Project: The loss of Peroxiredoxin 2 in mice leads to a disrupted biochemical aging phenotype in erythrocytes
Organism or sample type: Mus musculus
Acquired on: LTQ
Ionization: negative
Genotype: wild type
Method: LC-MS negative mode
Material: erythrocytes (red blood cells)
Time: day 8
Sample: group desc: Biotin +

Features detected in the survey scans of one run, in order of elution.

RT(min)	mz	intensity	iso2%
5.95	903.7	4.7e3	-
5.95	266.4	4.7e3	-
5.95	639.7	3.9e3	-
5.95	383.2	3.1e3	-
5.96	669.2	1.1e4	-
5.96	767.5	9.0e3	-
5.96	616.5	8.4e3	-
5.96	863.0	8.2e3	-
5.96	828.1	7.4e3	-
5.96	374.3	6.8e3	-
5.96	582.6	6.8e3	-
5.96	865.8	6.4e3	-
5.96	337.4	5.7e3	-
5.96	247.2	5.7e3	-
5.96	208.1	4.8e3	-
5.96	438.4	4.7e3	-
5.96	421.7	4.7e3	-
5.96	674.4	4.3e3	-
5.96	306.4	3.7e3	-
5.96	357.5	3.6e3	-
5.96	483.5	3.1e3	-
5.97	779.9	8.1e3	-
5.97	843.9	5.3e3	-
5.97	263.3	4.1e3	-
5.97	487.6	3.7e3	-
5.97	291.3	3.5e3	-
5.97	771.5	3.1e3	-
5.97	234.1	2.8e3	-
5.97	631.6	2.6e3	-
5.97	743.6	2.0e3	-
5.97	398.1	8.9e3	-
5.97	795.4	7.7e3	-
5.97	619.6	7.2e3	-
5.97	881.0	6.4e3	-
5.97	836.5	6.1e3	-
5.97	803.9	5.9e3	-
5.97	258.7	5.7e3	-
5.97	709.3	5.0e3	-
5.97	850.2	4.8e3	-
5.97	593.3	3.5e3	-
5.97	769.6	3.1e3	-
5.98	888.7	1.1e4	-
5.98	646.0	1.0e4	-
5.98	662.7	1.0e4	-
5.98	690.4	9.2e3	-
5.98	251.3	7.3e3	-
5.98	883.0	6.9e3	-
5.98	688.7	6.4e3	-
5.98	848.2	6.1e3	-
5.98	779.2	5.6e3	-
5.98	170.3	5.1e3	-
5.98	226.6	5.1e3	-
5.98	280.4	4.8e3	-
5.98	597.4	4.5e3	-
5.98	534.7	3.6e3	-
5.98	476.7	3.1e3	-
5.98	824.5	2.7e3	-
5.99	354.7	1.1e4	-
5.99	618.6	1.0e4	-
5.99	634.7	8.0e3	-
5.99	720.5	7.4e3	-
5.99	658.1	6.8e3	-
5.99	680.7	6.6e3	-
5.99	706.7	4.7e3	-
5.99	607.6	4.4e3	-
5.99	415.2	4.4e3	-
5.99	695.5	3.3e3	-
5.99	370.5	2.9e3	-
5.99	579.5	2.7e3	-
5.99	468.3	2.3e3	-
5.99	879.9	1.3e4	-
5.99	592.4	6.7e3	-
5.99	418.5	6.5e3	-
5.99	796.5	6.1e3	-
5.99	707.6	5.9e3	-
5.99	465.5	5.9e3	-
5.99	111.1	5.5e3	-
5.99	583.5	5.5e3	-
5.99	596.2	4.9e3	-
5.99	709.8	4.4e3	-
5.99	695.0	3.8e3	-
5.99	455.3	3.7e3	-
5.99	657.0	3.1e3	-
5.99	704.0	2.7e3	-
6.00	401.1	1.1e4	-
6.00	340.4	9.0e3	-
6.00	400.1	7.2e3	-
6.00	325.1	6.8e3	-
6.00	441.6	4.5e3	-
6.00	733.6	3.8e3	-
6.00	126.2	3.6e3	-
6.00	907.7	2.7e3	-
6.00	670.8	2.5e3	-
6.00	744.2	2.1e3	-
6.01	858.8	1.3e4	-
6.01	499.9	1.1e4	-
6.01	355.0	1.0e4	-
6.01	372.5	1.0e4	-
6.01	638.9	8.8e3	-
6.01	400.8	8.7e3	-
6.01	689.9	7.5e3	-
6.01	501.0	6.9e3	-
6.01	867.1	6.2e3	-
6.01	722.3	5.9e3	-
6.01	393.5	5.9e3	-
6.01	694.4	5.2e3	-
6.01	244.1	4.8e3	-
6.01	553.7	4.6e3	-
6.01	615.5	4.4e3	-
6.01	611.2	3.5e3	-
6.01	908.4	3.5e3	-
6.01	682.9	3.4e3	-
6.01	742.7	3.3e3	-
6.01	376.3	3.1e3	-
6.01	323.4	3.0e3	-
6.02	399.4	1.0e4	-
6.02	228.4	9.4e3	-
6.02	477.4	7.4e3	-
6.02	265.3	5.7e3	-
6.02	701.5	5.6e3	-
6.02	474.4	5.4e3	-
6.02	300.3	4.9e3	-
6.02	797.5	4.7e3	-
6.02	749.6	4.5e3	-
6.02	640.9	3.6e3	-
6.02	358.0	3.4e3	-
6.02	704.8	2.2e3	-
6.02	420.5	1.0e4	-
6.02	353.9	5.9e3	-
6.02	422.6	4.9e3	-
6.02	707.1	4.6e3	-
6.02	624.8	4.4e3	-
6.02	366.5	3.9e3	-
6.02	747.7	3.6e3	-
6.02	841.3	3.6e3	-
6.02	512.5	3.6e3	-
6.03	395.5	1.0e4	-
6.03	690.6	8.4e3	-
6.03	414.1	6.1e3	-
6.03	136.2	5.8e3	-
6.03	305.4	3.9e3	-
6.03	335.3	3.5e3	-
6.03	490.8	2.8e3	-
6.03	511.2	2.1e3	-
6.04	866.2	1.1e4	-
6.04	635.7	8.4e3	-
6.04	181.2	7.6e3	-
6.04	429.4	5.6e3	-
6.04	478.6	5.5e3	-
6.04	412.5	5.4e3	-
6.04	849.2	5.4e3	-
6.04	763.7	4.9e3	-
6.04	868.2	4.3e3	-
6.04	401.8	4.2e3	-
6.04	391.3	4.1e3	-
6.04	853.9	3.6e3	-
6.04	426.5	3.5e3	-
6.04	387.6	3.1e3	-
6.04	287.3	3.0e3	-
6.04	260.1	1.8e3	-
6.04	243.1	9.3e3	-
6.04	375.3	5.5e3	-
6.04	363.3	5.1e3	-
6.04	521.6	4.4e3	-
6.04	276.4	4.1e3	-
6.04	245.2	4.1e3	-
6.04	142.2	3.9e3	-
6.04	386.7	3.7e3	-
6.04	738.1	2.8e3	-
6.05	506.0	1.2e4	-
6.05	805.7	7.6e3	-
6.05	463.8	7.3e3	-
6.05	413.5	4.6e3	-
6.05	193.1	4.4e3	-
6.05	477.7	4.2e3	-
6.05	302.4	3.2e3	-
6.05	598.0	3.1e3	-
6.05	361.4	3.1e3	-
6.05	272.4	2.9e3	-
6.05	684.6	2.2e3	-
6.06	197.2	6.0e3	-
6.06	411.4	5.9e3	-
6.06	118.2	5.5e3	-
6.06	574.4	5.3e3	-
6.06	341.3	5.1e3	-
6.06	777.1	5.1e3	-
6.06	188.2	4.4e3	-
6.06	495.3	3.5e3	-
6.06	778.7	3.2e3	-
6.06	278.2	1.2e4	-
6.06	261.3	1.0e4	-
6.06	201.2	8.6e3	-
6.06	429.2	6.5e3	-
6.06	230.1	6.1e3	-
6.06	461.4	4.7e3	-
6.06	828.4	3.6e3	-
6.06	217.1	2.9e3	-
6.07	844.3	8.7e3	-
6.07	863.6	7.7e3	-
6.07	160.1	5.7e3	-
